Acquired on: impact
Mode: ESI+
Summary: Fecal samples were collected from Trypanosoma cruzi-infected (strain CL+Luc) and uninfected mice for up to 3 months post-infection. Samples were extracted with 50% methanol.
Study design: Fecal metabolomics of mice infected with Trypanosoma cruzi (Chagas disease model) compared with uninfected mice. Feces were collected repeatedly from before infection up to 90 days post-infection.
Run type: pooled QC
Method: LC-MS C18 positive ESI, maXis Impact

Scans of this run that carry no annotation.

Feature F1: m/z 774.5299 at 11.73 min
|mass/charge|Abund|
|---:|---:|
|99.085|3|
|117.095|4|
|157.129|3|
|186.127|3|
|389.255|4|
|409.267|4|
|424.276|4|
|438.291|5|
|453.298|4|
|467.306|3|
|482.315|4|
|496.332|3|
|505.333|3|
|511.339|4|
|540.353|3|
|569.373|3|
|679.463|3|
|709.473|4|
|725.494|10|
|725.834|14|
|726.167|7|
|774.532|100|

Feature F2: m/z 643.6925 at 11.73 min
|mass/charge|Abund|
|---:|---:|
|158.967|19|
|175.137|16|
|216.924|22|
|410.259|20|
|417.269|22|
|438.286|19|
|439.279|21|
|453.295|16|
|463.299|19|
|467.308|18|
|482.313|20|
|497.316|15|
|533.360|19|
|547.361|24|
|562.369|16|
|583.398|16|
|640.410|92|
|640.909|100|
|641.418|54|
|641.683|30|
|641.924|56|
|642.178|19|

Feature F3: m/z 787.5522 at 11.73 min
|mass/charge|Abund|
|---:|---:|
|99.084|66|
|117.096|77|
|157.127|54|
|175.137|78|
|233.179|53|
|389.255|86|
|417.265|58|
|438.291|70|
|447.289|90|
|467.310|67|
|475.306|55|
|525.352|54|
|563.381|80|
|591.389|57|
|621.417|69|
|679.452|86|
|725.502|57|
|737.502|60|
|740.168|71|
|740.505|71|
|785.509|100|
|786.013|64|

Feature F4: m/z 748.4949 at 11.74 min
|mass/charge|Abund|
|---:|---:|
|108.092|2|
|117.095|2|
|447.297|2|
|703.731|2|
|704.229|2|
|706.478|3|
|725.149|2|
|725.338|2|
|725.499|96|
|725.832|100|
|726.166|63|
|726.500|34|
|726.833|14|
|727.168|4|
|728.502|2|
|728.752|3|
|744.843|41|
|745.178|54|
|745.513|33|
|745.848|19|
|746.178|10|
|746.517|5|

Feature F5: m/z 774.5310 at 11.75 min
|mass/charge|Abund|
|---:|---:|
|117.095|4|
|157.126|4|
|175.136|4|
|226.955|4|
|389.257|3|
|409.267|4|
|419.264|3|
|424.273|4|
|438.290|6|
|447.291|4|
|453.297|3|
|467.312|3|
|482.316|4|
|511.338|3|
|511.837|3|
|540.356|3|
|598.396|3|
|725.497|11|
|725.832|11|
|726.166|7|
|726.498|4|
|774.530|100|

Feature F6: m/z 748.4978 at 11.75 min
|mass/charge|Abund|
|---:|---:|
|117.096|2|
|226.955|3|
|447.293|2|
|706.974|3|
|725.498|93|
|725.577|3|
|725.831|100|
|726.167|58|
|726.502|40|
|726.840|14|
|727.191|2|
|727.506|2|
|728.743|4|
|744.498|3|
|744.844|54|
|745.180|74|
|745.515|59|
|745.848|25|
|746.178|12|
|746.512|3|
|746.846|2|
|746.992|2|

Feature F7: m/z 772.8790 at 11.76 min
|mass/charge|Abund|
|---:|---:|
|117.096|43|
|175.136|33|
|226.954|65|
|409.269|36|
|419.265|29|
|424.276|34|
|424.774|29|
|438.289|48|
|447.296|31|
|453.297|38|
|467.311|47|
|482.311|31|
|511.334|43|
|525.352|32|
|540.357|40|
|621.417|34|
|725.499|100|
|725.832|89|
|726.163|67|
|737.501|33|
|767.510|35|
|770.189|32|

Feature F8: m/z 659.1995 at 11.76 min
|mass/charge|Abund|
|---:|---:|
|117.097|3|
|216.929|3|
|380.248|3|
|419.266|3|
|438.288|4|
|467.311|6|
|482.318|3|
|496.326|3|
|525.349|3|
|554.372|3|
|644.931|3|
|645.187|3|
|645.428|3|
|645.687|3|
|655.939|58|
|656.015|3|
|656.189|100|
|656.439|80|
|656.690|57|
|656.944|28|
|657.191|8|
|659.199|42|

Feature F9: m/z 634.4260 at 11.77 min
|mass/charge|Abund|
|---:|---:|
|87.051|5|
|90.984|7|
|99.084|4|
|158.968|18|
|226.955|36|
|373.233|4|
|380.242|4|
|409.274|10|
|417.269|6|
|460.301|5|
|475.309|4|
|487.324|4|
|489.329|4|
|496.825|4|
|505.334|5|
|533.356|4|
|563.386|4|
|577.373|4|
|583.887|4|
|631.402|16|
|632.417|9|
|634.428|100|

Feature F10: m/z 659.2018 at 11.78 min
|mass/charge|Abund|
|---:|---:|
|186.128|4|
|351.227|2|
|395.249|2|
|438.298|3|
|447.293|3|
|482.312|2|
|525.354|4|
|554.873|2|
|569.382|3|
|644.927|3|
|645.184|2|
|655.941|55|
|656.111|3|
|656.191|100|
|656.345|3|
|656.442|67|
|656.555|2|
|656.694|39|
|656.947|18|
|657.196|6|
|657.440|2|
|659.202|46|

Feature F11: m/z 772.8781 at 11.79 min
|mass/charge|Abund|
|---:|---:|
|117.096|70|
|226.954|61|
|361.221|34|
|389.254|50|
|395.255|56|
|409.270|41|
|424.276|32|
|438.290|36|
|447.291|35|
|453.295|56|
|467.309|42|
|482.319|49|
|511.339|39|
|525.351|37|
|554.376|38|
|563.374|35|
|621.417|46|
|679.460|38|
|709.467|35|
|725.498|80|
|725.836|100|
|726.169|78|

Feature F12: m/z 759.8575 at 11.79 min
|mass/charge|Abund|
|---:|---:|
|117.096|8|
|226.955|5|
|409.270|5|
|431.282|7|
|433.281|4|
|438.296|7|
|447.294|5|
|460.303|4|
|489.325|5|
|489.826|4|
|496.330|5|
|505.335|7|
|518.344|4|
|525.350|4|
|547.362|4|
|621.417|4|
|740.000|4|
|740.182|8|
|740.508|12|
|740.841|7|
|756.995|6|
|759.857|100|

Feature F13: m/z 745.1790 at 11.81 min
|mass/charge|Abund|
|---:|---:|
|117.097|6|
|175.137|6|
|380.251|5|
|409.267|6|
|438.291|11|
|438.791|5|
|447.292|5|
|467.313|9|
|496.334|7|
|505.335|5|
|525.355|6|
|563.377|5|
|679.463|5|
|725.499|41|
|725.833|52|
|726.168|34|
|726.501|12|
|726.839|7|
|737.502|6|
|741.508|7|
|743.255|5|
|745.181|100|

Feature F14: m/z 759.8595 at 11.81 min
|mass/charge|Abund|
|---:|---:|
|99.085|4|
|117.096|4|
|175.137|4|
|409.267|6|
|431.282|6|
|433.281|4|
|438.291|7|
|447.297|6|
|460.305|5|
|467.309|5|
|489.323|5|
|496.336|4|
|525.353|4|
|621.421|4|
|737.498|4|
|740.176|6|
|740.509|10|
|740.847|4|
|756.493|4|
|756.995|4|
|757.507|4|
|759.858|100|

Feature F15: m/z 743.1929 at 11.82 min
|mass/charge|Abund|
|---:|---:|
|117.096|6|
|389.252|5|
|409.268|7|
|438.293|7|
|447.296|8|
|467.312|8|
|467.813|5|
|496.331|6|
|496.840|5|
|505.331|6|
|525.356|5|
|679.463|5|
|725.500|23|
|725.838|20|
|726.173|9|
|737.503|7|
|740.006|8|
|740.176|83|
|740.510|100|
|740.844|74|
|741.180|38|
|741.514|18|

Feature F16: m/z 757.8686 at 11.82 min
|mass/charge|Abund|
|---:|---:|
|117.094|55|
|175.137|66|
|409.269|83|
|431.280|73|
|438.285|58|
|447.293|62|
|460.308|58|
|467.310|83|
|489.322|56|
|505.334|61|
|525.359|78|
|563.371|61|
|621.421|71|
|679.459|52|
|737.502|61|
|740.503|62|
|754.265|74|
|754.511|65|
|754.761|71|
|754.847|70|
|755.180|100|
|755.510|57|

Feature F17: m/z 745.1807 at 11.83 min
|mass/charge|Abund|
|---:|---:|
|117.096|6|
|186.129|5|
|380.251|7|
|389.254|6|
|409.270|8|
|438.291|9|
|447.293|8|
|467.312|12|
|496.332|8|
|505.338|5|
|525.352|5|
|554.369|6|
|621.418|5|
|679.460|8|
|725.500|33|
|725.834|36|
|726.170|22|
|726.499|11|
|737.506|6|
|743.007|5|
|743.256|4|
|745.180|100|

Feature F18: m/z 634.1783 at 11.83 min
|mass/charge|Abund|
|---:|---:|
|90.983|5|
|158.968|12|
|226.955|26|
|362.928|4|
|409.266|3|
|431.280|3|
|460.306|3|
|461.289|3|
|467.310|4|
|467.810|3|
|489.329|3|
|496.829|3|
|519.336|3|
|525.356|4|
|525.861|3|
|526.354|3|
|554.362|3|
|583.386|3|
|613.415|3|
|631.401|13|
|632.411|5|
|634.177|100|

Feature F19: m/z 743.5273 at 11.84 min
|mass/charge|Abund|
|---:|---:|
|117.096|10|
|380.250|9|
|389.253|11|
|409.271|17|
|438.290|15|
|447.294|11|
|467.310|17|
|496.331|11|
|525.352|14|
|525.854|10|
|563.372|11|
|621.419|10|
|679.459|14|
|725.498|40|
|725.832|36|
|726.168|17|
|737.503|11|
|740.177|68|
|740.508|100|
|740.842|72|
|741.177|40|
|741.510|17|

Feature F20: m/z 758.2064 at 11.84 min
|mass/charge|Abund|
|---:|---:|
|117.096|100|
|175.136|70|
|389.251|58|
|402.259|51|
|409.270|82|
|431.280|65|
|433.276|52|
|438.291|67|
|438.793|56|
|447.292|78|
|460.304|83|
|467.311|78|
|489.323|90|
|491.321|62|
|496.332|55|
|518.343|77|
|547.365|55|
|621.414|51|
|723.484|62|
|737.500|92|
|754.509|50|
|756.497|81|

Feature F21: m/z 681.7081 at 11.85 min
|mass/charge|Abund|
|---:|---:|
|319.176|5|
|438.293|5|
|439.286|6|
|460.298|5|
|475.310|6|
|483.311|5|
|489.324|5|
|504.335|6|
|540.857|4|
|548.356|6|
|591.394|5|
|599.401|5|
|612.405|4|
|666.952|7|
|667.443|8|
|677.943|5|
|678.202|11|
|678.451|18|
|678.703|12|
|678.954|5|
|679.447|7|
|681.709|100|

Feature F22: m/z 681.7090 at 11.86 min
|mass/charge|Abund|
|---:|---:|
|133.092|7|
|409.274|4|
|417.266|8|
|439.281|6|
|460.304|4|
|463.291|6|
|467.314|8|
|497.325|5|
|504.323|6|
|511.342|4|
|554.375|5|
|562.370|6|
|584.385|5|
|591.396|6|
|666.941|5|
|667.435|6|
|678.207|12|
|678.454|18|
|678.708|11|
|679.418|7|
|679.465|8|
|681.710|100|

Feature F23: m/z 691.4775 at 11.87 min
|mass/charge|Abund|
|---:|---:|
|115.082|74|
|117.096|68|
|226.957|68|
|351.227|59|
|380.749|56|
|409.274|83|
|438.289|51|
|446.292|52|
|447.297|84|
|453.290|53|
|467.311|100|
|468.300|56|
|496.330|88|
|496.837|50|
|497.328|51|
|525.357|74|
|554.374|75|
|555.372|52|
|670.953|66|
|688.961|54|
|689.214|86|
|689.451|97|

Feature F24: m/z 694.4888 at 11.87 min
|mass/charge|Abund|
|---:|---:|
|226.956|7|
|409.272|4|
|424.277|3|
|438.291|7|
|438.789|4|
|467.316|5|
|525.353|3|
|554.372|4|
|555.363|5|
|612.421|4|
|679.464|4|
|681.472|4|
|681.708|8|
|681.953|6|
|691.472|4|
|691.726|4|
|691.979|6|
|692.216|5|
|692.467|65|
|692.716|100|
|692.801|3|
|692.967|82|

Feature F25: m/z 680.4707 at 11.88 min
|mass/charge|Abund|
|---:|---:|
|157.128|14|
|409.270|14|
|431.288|19|
|438.285|18|
|482.316|17|
|511.338|20|
|525.358|14|
|554.372|17|
|554.872|19|
|555.865|18|
|562.377|16|
|584.389|20|
|613.409|17|
|659.945|16|
|676.966|23|
|677.218|29|
|677.411|100|
|677.719|18|
|677.956|38|
|678.205|76|
|678.451|43|
|678.708|31|

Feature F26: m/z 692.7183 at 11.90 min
|mass/charge|Abund|
|---:|---:|
|117.097|9|
|226.955|8|
|380.248|7|
|409.266|10|
|417.269|7|
|438.294|12|
|438.796|8|
|447.295|11|
|467.312|8|
|468.301|9|
|475.306|7|
|496.334|9|
|511.337|9|
|525.351|14|
|526.353|8|
|554.378|12|
|555.371|13|
|583.393|9|
|612.916|8|
|679.458|7|
|689.445|9|
|692.717|100|

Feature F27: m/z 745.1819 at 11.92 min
|mass/charge|Abund|
|---:|---:|
|186.128|4|
|380.249|5|
|389.252|5|
|409.269|7|
|438.290|9|
|438.793|4|
|447.292|6|
|467.312|8|
|467.816|4|
|496.334|7|
|505.335|5|
|525.352|5|
|554.374|4|
|563.377|4|
|583.397|3|
|621.421|4|
|679.456|6|
|725.500|5|
|725.832|5|
|726.170|3|
|737.504|6|
|745.182|100|

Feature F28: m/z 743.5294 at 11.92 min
|mass/charge|Abund|
|---:|---:|
|117.097|69|
|380.250|48|
|389.251|54|
|409.270|91|
|438.290|80|
|438.792|63|
|447.295|88|
|467.311|86|
|467.813|53|
|496.332|100|
|505.340|65|
|525.356|69|
|554.370|47|
|563.379|70|
|621.416|70|
|679.460|69|
|725.500|56|
|737.502|84|
|740.179|55|
|740.242|50|
|740.505|95|
|740.843|49|

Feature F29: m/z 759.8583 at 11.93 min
|mass/charge|Abund|
|---:|---:|
|117.096|5|
|380.250|4|
|402.262|4|
|409.269|4|
|431.282|5|
|433.278|3|
|438.291|6|
|447.295|3|
|460.303|6|
|467.315|4|
|489.324|4|
|496.336|3|
|505.337|3|
|518.346|4|
|547.364|4|
|554.874|3|
|576.386|3|
|665.442|3|
|723.485|4|
|737.503|3|
|756.998|3|
|759.858|100|

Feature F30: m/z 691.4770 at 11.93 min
|mass/charge|Abund|
|---:|---:|
|87.051|51|
|117.096|47|
|175.137|63|
|226.955|66|
|380.247|62|
|431.282|54|
|438.291|100|
|447.293|73|
|467.312|83|
|467.813|61|
|496.327|47|
|496.837|48|
|525.352|61|
|525.861|47|
|547.363|50|
|554.374|66|
|612.922|49|
|641.433|47|
|670.953|67|
|671.208|54|
|679.462|69|
|689.461|87|

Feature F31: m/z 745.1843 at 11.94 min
|mass/charge|Abund|
|---:|---:|
|117.096|4|
|175.138|3|
|380.250|5|
|389.256|4|
|409.271|6|
|409.773|4|
|438.292|8|
|438.795|4|
|447.296|7|
|467.313|9|
|467.815|4|
|496.334|8|
|496.835|4|
|505.339|6|
|525.357|6|
|554.375|5|
|563.381|4|
|583.398|3|
|621.423|4|
|679.463|5|
|737.506|5|
|745.185|100|

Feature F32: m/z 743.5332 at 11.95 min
|mass/charge|Abund|
|---:|---:|
|117.097|60|
|351.230|40|
|380.251|62|
|389.254|54|
|409.271|77|
|438.291|97|
|438.792|57|
|447.295|75|
|467.313|93|
|467.815|47|
|496.336|100|
|496.834|44|
|505.339|64|
|525.354|91|
|554.377|68|
|563.382|63|
|583.392|45|
|621.422|53|
|679.462|78|
|737.505|92|
|740.246|47|
|740.508|78|

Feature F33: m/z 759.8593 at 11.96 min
|mass/charge|Abund|
|---:|---:|
|175.138|3|
|233.178|3|
|375.237|3|
|402.264|4|
|409.274|6|
|431.283|5|
|438.292|4|
|447.295|4|
|460.305|5|
|467.310|3|
|489.326|7|
|496.336|3|
|518.346|3|
|525.355|4|
|554.378|3|
|554.883|3|
|563.377|3|
|621.421|3|
|723.492|3|
|737.511|3|
|757.002|3|
|759.860|100|

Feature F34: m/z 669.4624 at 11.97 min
|mass/charge|Abund|
|---:|---:|
|117.097|10|
|158.969|23|
|226.957|38|
|349.187|10|
|410.264|10|
|438.286|9|
|496.337|12|
|497.337|9|
|525.357|11|
|526.345|13|
|554.369|11|
|612.416|9|
|621.418|11|
|665.963|47|
|666.212|85|
|666.462|100|
|666.714|53|
|666.955|44|
|667.106|12|
|667.202|30|
|667.454|24|
|667.714|15|

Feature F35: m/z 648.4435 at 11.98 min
|mass/charge|Abund|
|---:|---:|
|117.096|7|
|226.957|9|
|402.273|5|
|433.285|7|
|467.309|10|
|467.821|7|
|489.331|7|
|489.824|7|
|518.352|7|
|547.374|7|
|576.383|5|
|634.192|9|
|634.685|6|
|644.937|34|
|645.186|84|
|645.439|95|
|645.685|46|
|645.944|14|
|646.187|18|
|646.434|16|
|646.938|18|
|648.442|100|

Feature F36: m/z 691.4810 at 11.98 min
|mass/charge|Abund|
|---:|---:|
|117.095|47|
|175.137|43|
|216.927|44|
|226.958|47|
|380.253|53|
|389.254|53|
|409.271|76|
|438.291|58|
|438.794|39|
|447.293|53|
|467.313|50|
|496.333|57|
|525.355|63|
|526.341|42|
|554.378|49|
|555.375|43|
|583.396|55|
|670.456|45|
|670.706|38|
|670.958|100|
|671.461|56|
|689.449|43|

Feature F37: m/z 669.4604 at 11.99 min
|mass/charge|Abund|
|---:|---:|
|117.096|13|
|133.090|10|
|157.126|9|
|158.968|21|
|175.136|10|
|226.956|30|
|395.250|10|
|431.279|16|
|438.285|10|
|447.284|21|
|467.813|11|
|504.331|11|
|533.861|9|
|649.196|13|
|665.959|51|
|666.209|83|
|666.458|100|
|666.715|52|
|666.955|25|
|667.113|17|
|667.202|19|
|667.452|29|

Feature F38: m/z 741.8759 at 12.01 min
|mass/charge|Abund|
|---:|---:|
|117.096|52|
|175.137|43|
|186.129|36|
|380.250|71|
|389.254|53|
|409.268|82|
|438.290|77|
|438.792|48|
|447.293|71|
|467.311|100|
|467.814|41|
|496.332|77|
|496.833|42|
|505.337|64|
|525.353|74|
|554.375|45|
|563.377|52|
|621.419|58|
|679.459|57|
|737.502|75|
|738.508|33|
|740.245|37|

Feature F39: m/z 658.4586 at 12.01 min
|mass/charge|Abund|
|---:|---:|
|117.098|26|
|158.970|31|
|216.929|25|
|218.927|23|
|226.953|26|
|371.244|20|
|395.254|21|
|409.272|31|
|419.262|32|
|424.274|22|
|438.291|38|
|438.796|19|
|447.293|31|
|460.303|21|
|467.312|24|
|468.302|29|
|482.310|20|
|489.320|22|
|655.939|55|
|656.195|100|
|656.443|89|
|656.698|36|

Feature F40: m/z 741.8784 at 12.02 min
|mass/charge|Abund|
|---:|---:|
|117.095|51|
|175.137|32|
|371.243|32|
|380.249|56|
|389.252|54|
|409.269|86|
|438.290|82|
|438.793|39|
|447.293|56|
|467.311|100|
|467.811|36|
|496.330|75|
|496.831|48|
|505.336|55|
|525.351|87|
|525.854|42|
|554.370|52|
|563.376|42|
|621.421|53|
|679.458|56|
|737.501|77|
|738.503|36|

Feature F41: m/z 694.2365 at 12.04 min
|mass/charge|Abund|
|---:|---:|
|117.096|9|
|226.955|11|
|380.247|11|
|409.268|11|
|438.290|14|
|439.283|8|
|447.299|8|
|467.308|12|
|467.814|8|
|496.329|11|
|497.321|11|
|525.353|13|
|554.370|11|
|584.390|9|
|679.458|8|
|681.456|11|
|681.700|9|
|691.464|11|
|691.723|12|
|691.973|12|
|692.465|81|
|692.714|100|

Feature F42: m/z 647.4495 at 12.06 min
|mass/charge|Abund|
|---:|---:|
|117.098|19|
|226.955|17|
|371.242|15|
|380.250|15|
|389.248|16|
|409.270|20|
|438.294|14|
|438.786|26|
|447.293|18|
|467.314|23|
|489.320|17|
|496.830|17|
|525.352|27|
|525.862|22|
|554.871|15|
|577.384|18|
|634.426|24|
|644.936|100|
|645.185|97|
|645.433|67|
|645.687|40|
|645.943|15|

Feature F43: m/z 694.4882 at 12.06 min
|mass/charge|Abund|
|---:|---:|
|117.097|9|
|226.956|17|
|380.251|8|
|409.267|9|
|438.289|14|
|467.311|15|
|496.333|14|
|525.352|10|
|526.350|8|
|554.379|7|
|583.398|11|
|613.410|9|
|679.463|10|
|681.452|14|
|681.701|8|
|681.967|9|
|691.467|11|
|691.726|12|
|691.972|11|
|692.467|86|
|692.718|100|
|692.969|84|

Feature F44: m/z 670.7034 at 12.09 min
|mass/charge|Abund|
|---:|---:|
|117.096|9|
|389.254|4|
|409.269|6|
|438.294|7|
|447.293|5|
|467.311|8|
|467.820|4|
|482.318|5|
|496.334|6|
|496.827|4|
|505.337|10|
|525.356|7|
|554.373|5|
|554.874|7|
|563.365|7|
|563.865|4|
|569.385|5|
|570.374|6|
|583.393|6|
|621.414|6|
|667.440|5|
|670.704|100|

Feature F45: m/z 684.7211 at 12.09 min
|mass/charge|Abund|
|---:|---:|
|117.094|5|
|157.127|5|
|233.180|5|
|380.249|5|
|409.270|6|
|438.294|7|
|446.286|5|
|467.318|7|
|496.336|5|
|525.355|7|
|525.854|5|
|670.449|13|
|670.704|12|
|670.949|9|
|681.222|5|
|681.459|55|
|681.709|100|
|681.961|68|
|682.214|52|
|682.462|20|
|682.717|12|
|684.719|69|

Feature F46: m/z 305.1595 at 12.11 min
|mass/charge|Abund|
|---:|---:|
|91.059|10|
|303.146|8|
|305.160|100|

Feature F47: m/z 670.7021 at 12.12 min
|mass/charge|Abund|
|---:|---:|
|87.050|5|
|117.097|6|
|349.190|6|
|389.241|4|
|402.264|5|
|409.267|8|
|438.292|5|
|438.791|5|
|439.274|5|
|447.287|7|
|467.310|7|
|496.329|6|
|505.323|6|
|525.350|10|
|525.852|5|
|554.378|5|
|563.365|5|
|581.351|4|
|612.411|5|
|621.406|6|
|639.393|6|
|670.702|100|

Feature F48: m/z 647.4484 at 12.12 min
|mass/charge|Abund|
|---:|---:|
|117.096|62|
|216.926|47|
|374.234|43|
|380.245|74|
|409.280|44|
|431.282|69|
|438.292|100|
|447.295|50|
|460.307|52|
|467.309|53|
|489.319|85|
|496.330|73|
|496.834|50|
|518.844|48|
|525.354|64|
|549.356|43|
|554.374|76|
|569.877|53|
|613.419|45|
|644.932|63|
|645.178|81|
|645.447|59|

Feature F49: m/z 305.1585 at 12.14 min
|mass/charge|Abund|
|---:|---:|
|91.060|11|
|212.241|5|
|303.141|13|
|305.159|100|

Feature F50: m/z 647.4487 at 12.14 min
|mass/charge|Abund|
|---:|---:|
|117.096|77|
|175.137|88|
|226.958|100|
|331.211|70|
|380.747|73|
|389.250|86|
|409.281|87|
|438.282|80|
|453.291|64|
|460.299|79|
|467.814|64|
|489.316|67|
|490.324|70|
|496.832|65|
|504.331|65|
|505.328|90|
|511.336|70|
|533.349|66|
|549.353|73|
|554.369|76|
|563.381|67|
|645.434|65|

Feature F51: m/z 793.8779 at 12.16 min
|mass/charge|Abund|
|---:|---:|
|117.096|6|
|175.137|5|
|380.250|4|
|395.250|5|
|409.270|5|
|419.263|4|
|424.278|5|
|438.292|5|
|447.293|4|
|453.293|5|
|467.311|6|
|467.812|4|
|482.314|6|
|496.326|4|
|511.341|6|
|540.359|6|
|554.374|5|
|737.504|4|
|744.841|5|
|745.178|6|
|767.509|4|
|793.880|100|

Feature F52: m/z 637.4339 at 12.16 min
|mass/charge|Abund|
|---:|---:|
|87.050|6|
|117.096|7|
|158.967|9|
|175.138|5|
|226.954|20|
|313.201|6|
|380.247|6|
|395.257|5|
|438.291|8|
|467.312|14|
|467.811|8|
|496.338|7|
|496.829|8|
|525.852|6|
|554.373|14|
|612.419|7|
|612.922|6|
|633.910|7|
|634.181|16|
|634.427|12|
|634.680|6|
|637.434|100|

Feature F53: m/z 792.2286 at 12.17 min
|mass/charge|Abund|
|---:|---:|
|99.086|86|
|117.096|98|
|175.138|100|
|186.130|52|
|395.254|55|
|409.269|59|
|424.279|51|
|438.293|78|
|447.292|54|
|453.299|56|
|467.310|64|
|482.318|81|
|496.334|76|
|505.335|54|
|511.339|62|
|569.378|43|
|621.419|47|
|737.505|78|
|745.181|85|
|745.517|70|
|767.508|56|
|790.537|45|

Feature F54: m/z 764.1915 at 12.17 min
|mass/charge|Abund|
|---:|---:|
|117.096|14|
|186.129|11|
|389.252|10|
|409.268|14|
|438.289|12|
|447.291|9|
|467.311|10|
|496.332|17|
|505.333|8|
|525.356|12|
|554.373|11|
|621.418|8|
|737.498|8|
|744.846|46|
|745.182|48|
|745.518|26|
|745.851|13|
|760.189|8|
|760.528|34|
|760.860|11|
|761.196|8|
|764.192|100|

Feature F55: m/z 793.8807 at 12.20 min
|mass/charge|Abund|
|---:|---:|
|115.080|4|
|117.097|4|
|186.129|3|
|244.172|3|
|389.250|3|
|395.255|3|
|409.271|4|
|424.277|4|
|438.792|4|
|447.297|4|
|453.298|3|
|467.312|5|
|482.318|4|
|496.332|3|
|496.833|4|
|540.357|4|
|598.396|4|
|651.430|3|
|737.500|3|
|745.184|5|
|745.520|4|
|793.881|100|

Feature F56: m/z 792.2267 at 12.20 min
|mass/charge|Abund|
|---:|---:|
|99.087|46|
|117.096|48|
|175.138|45|
|313.201|41|
|361.223|41|
|395.261|39|
|409.262|40|
|424.273|42|
|438.293|39|
|453.298|47|
|467.308|47|
|482.317|70|
|496.334|61|
|505.340|41|
|511.328|45|
|540.363|61|
|540.862|47|
|679.457|38|
|737.503|41|
|744.850|87|
|745.187|100|
|767.509|38|

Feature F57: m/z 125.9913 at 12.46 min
|mass/charge|Abund|
|---:|---:|
|84.966|100|
|102.976|12|
|120.986|10|

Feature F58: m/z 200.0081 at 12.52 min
|mass/charge|Abund|
|---:|---:|
|84.969|8|
|90.957|3|
|107.000|5|
|120.964|5|
|122.958|3|
|125.010|4|
|138.972|6|
|140.970|15|
|150.965|7|
|150.989|3|
|156.982|5|
|158.981|39|
|168.936|4|
|168.976|8|
|170.973|3|
|174.996|25|
|176.991|100|
|178.966|4|
|178.991|3|
|195.003|21|
